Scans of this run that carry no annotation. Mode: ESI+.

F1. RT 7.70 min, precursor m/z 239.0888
56.9910;200
64.9111;93
73.0200;307
81.0711;95
83.0920;103
84.9661;47
88.9840;329
90.9990;721
93.0191;65
95.0290;138
97.1171;71
98.9171;36
105.0490;161
107.0080;64
111.0280;105
119.0480;67
120.9901;100
123.0860;185
125.0671;56
132.9250;185
137.0810;48
139.0201;46
143.0640;39
148.9650;69
152.9091;36
160.9700;60
163.1391;56
165.1070;85
166.9140;60
175.0350;49
179.0360;58
181.1900;56
193.0860;49
197.1740;40
211.2010;70
221.0260;999

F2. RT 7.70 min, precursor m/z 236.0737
56.0031;29
56.9581;202
58.0050;61
58.9290;19
61.9590;22
76.9990;97
86.0700;13
87.9730;14
88.9970;15
95.0300;469
102.0510;14
105.0181;90
109.1080;30
112.9850;20
115.0110;24
120.0070;26
123.0710;22
133.1571;26
135.0301;27
138.0320;14
141.0190;599
146.8380;13
150.1110;14
154.0510;12
160.9501;16
162.0620;19
164.9340;32
176.0160;41
179.2050;62
179.9640;110
186.0580;12
190.1360;17
208.0600;25
217.9780;19
218.9730;999
221.0621;17

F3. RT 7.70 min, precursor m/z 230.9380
56.9700;47
64.9560;999
68.9540;105
70.0600;47
70.9721;60
80.9200;399
82.9881;216
84.0130;42
84.9950;43
88.9571;92
90.9770;92
93.0101;54
97.0330;55
99.0260;47
100.1001;60
101.0581;88
102.0980;65
104.9600;753
109.0501;95
117.1031;43
120.9930;50
132.9940;94
141.9360;61
145.0960;43
147.0051;123
148.9930;68
157.0350;84
162.8480;294
170.8431;68
175.1380;88
184.9580;123
188.9440;91
195.0360;51
203.1180;144
213.1090;219
213.8240;56

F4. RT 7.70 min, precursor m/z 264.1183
56.9440;19
57.9840;43
80.9530;34
82.8691;20
100.0760;30
102.0561;38
105.0510;15
123.0371;23
136.0930;12
142.0181;13
144.0800;36
163.9830;22
165.9600;15
185.9850;13
196.1010;19
202.0530;32
204.0571;483
204.9201;14
206.0400;93
207.9731;11
220.0451;33
221.0910;91
222.0600;999
246.1060;23
247.0330;31

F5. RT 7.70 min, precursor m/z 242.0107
55.0120;48
56.9361;71
57.9411;41
69.0571;31
81.1171;54
82.9350;34
86.0420;675
88.1090;66
99.0611;82
100.0590;48
101.0010;225
102.0930;52
106.0051;39
112.0660;31
114.0880;206
114.9301;32
123.1131;81
126.0940;510
128.1120;69
130.8410;24
141.9890;45
155.9841;29
157.9861;999
159.0381;75
159.9120;410
163.9270;86
168.0480;235
175.9700;389
186.0371;43
198.2221;24
200.1200;64
213.9980;187
215.9460;744
223.8830;29
233.8330;68
234.1610;40

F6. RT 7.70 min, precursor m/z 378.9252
64.9080;74
80.9591;999
82.9481;398
90.8960;101
106.9871;248
135.0040;448
140.9960;54
143.0020;396
144.8980;92
159.0020;117
174.9850;258
190.9420;68
198.8591;118
202.1380;273
202.9381;142
216.1741;225
230.9171;144
242.9220;320
250.0480;183
252.7211;55
253.1171;82
260.1190;111
260.9590;59
263.0021;125
270.9680;87
272.1550;106
272.9000;64
283.0641;57
284.7491;52
293.1270;58
298.2370;75
310.9860;242
318.9260;89
320.9930;187
328.8361;51
338.7070;55

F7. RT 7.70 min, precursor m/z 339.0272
56.9500;30
64.9731;56
80.8931;330
82.9530;213
91.0250;379
104.8980;288
121.0071;43
123.1111;68
135.0280;999
143.0200;55
144.9410;184
158.9060;140
161.0040;31
162.8070;30
163.1470;29
172.9000;179
185.0670;82
202.0300;40
203.1261;769
209.0620;42
218.7840;44
220.9180;168
222.9341;122
242.9070;213
245.0130;47
253.0810;30
265.1090;33
270.9920;406
278.8670;39
279.2300;41
281.2151;31
292.7900;39
293.1840;33
310.6610;29
311.1511;34
320.9971;44

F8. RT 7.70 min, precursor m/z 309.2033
56.8980;121
58.8921;705
64.9501;40
80.9940;142
84.1121;46
91.0581;405
99.1130;54
102.0530;98
104.9921;999
109.0290;57
117.1440;66
120.1361;69
123.0940;330
129.0480;49
134.9151;259
143.0651;67
145.0590;66
158.9170;107
165.0891;38
172.9970;240
175.0401;51
183.9491;40
190.9860;263
202.1370;173
213.0030;64
220.9340;42
222.9081;85
230.9440;92
235.0240;65
240.8221;256
249.0200;209
251.0700;160
263.1660;41
280.8380;69
290.9570;80
291.3230;70

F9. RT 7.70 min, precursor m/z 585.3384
81.0350;131
84.0380;120
94.9820;74
102.0831;748
123.1320;542
128.0770;50
135.0101;94
144.9940;58
159.0341;76
166.1360;98
184.1951;612
202.0950;712
216.1750;999
245.0670;43
246.0220;88
255.0991;57
284.1180;759
285.1660;58
302.2661;103
324.2170;188
328.2501;202
331.1900;50
371.1930;700
384.8311;46
385.2570;496
397.2330;50
401.9410;150
402.3011;101
411.1341;49
416.2211;57
449.2361;96
467.3380;286
478.3411;55
485.3401;273
517.1310;87
524.2840;67

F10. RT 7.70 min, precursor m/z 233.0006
54.9000;142
56.8980;346
59.0520;330
78.9721;173
80.9000;134
82.9760;419
84.9471;189
88.9260;133
91.0241;116
94.9790;227
96.8850;999
100.1260;159
100.9931;152
105.0370;575
107.0071;236
109.0640;136
111.0110;130
119.0530;233
121.1150;182
130.9540;124
133.0341;288
135.0850;118
145.0110;107
149.0750;161
152.9060;460
158.9530;308
164.8980;139
173.0540;313
174.9500;361
176.8090;170
187.0960;256
189.1030;198
205.0081;194
215.0850;711
219.0301;131
222.9021;162

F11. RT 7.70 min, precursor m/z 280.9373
57.0610;84
68.9831;72
73.0141;267
80.9550;554
82.9110;999
91.0130;665
97.0030;115
105.0030;275
115.1010;64
117.0201;135
123.0520;120
133.1150;67
144.9430;642
149.0130;93
150.9620;95
157.0131;83
158.9680;74
163.0720;206
164.0231;72
164.9030;216
174.9610;149
186.9470;67
189.0320;71
192.9750;101
203.0780;72
213.0281;191
220.9610;436
222.9240;609
223.2560;177
223.9720;74
225.0580;152
234.9850;163
245.2080;94
263.1060;111
265.0840;392
266.9390;540

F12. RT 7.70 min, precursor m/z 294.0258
56.9230;145
58.9960;130
62.0690;124
80.9451;558
81.9590;78
82.9170;233
88.0610;127
90.9180;132
99.0171;130
101.1160;426
103.0510;126
119.9820;179
123.0360;469
143.0501;262
145.0360;295
156.9801;264
158.1881;83
161.0650;183
163.0810;114
164.0650;999
168.0460;83
171.1681;260
176.0811;763
193.1530;137
202.1070;516
203.1651;318
204.2081;92
217.9380;316
221.0950;110
225.9430;356
228.1430;96
234.0640;139
236.0860;192
238.1301;181
248.2361;112
276.0190;305

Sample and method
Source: Homo sapiens
Instrument: Orbitrap Eclipse
Preparation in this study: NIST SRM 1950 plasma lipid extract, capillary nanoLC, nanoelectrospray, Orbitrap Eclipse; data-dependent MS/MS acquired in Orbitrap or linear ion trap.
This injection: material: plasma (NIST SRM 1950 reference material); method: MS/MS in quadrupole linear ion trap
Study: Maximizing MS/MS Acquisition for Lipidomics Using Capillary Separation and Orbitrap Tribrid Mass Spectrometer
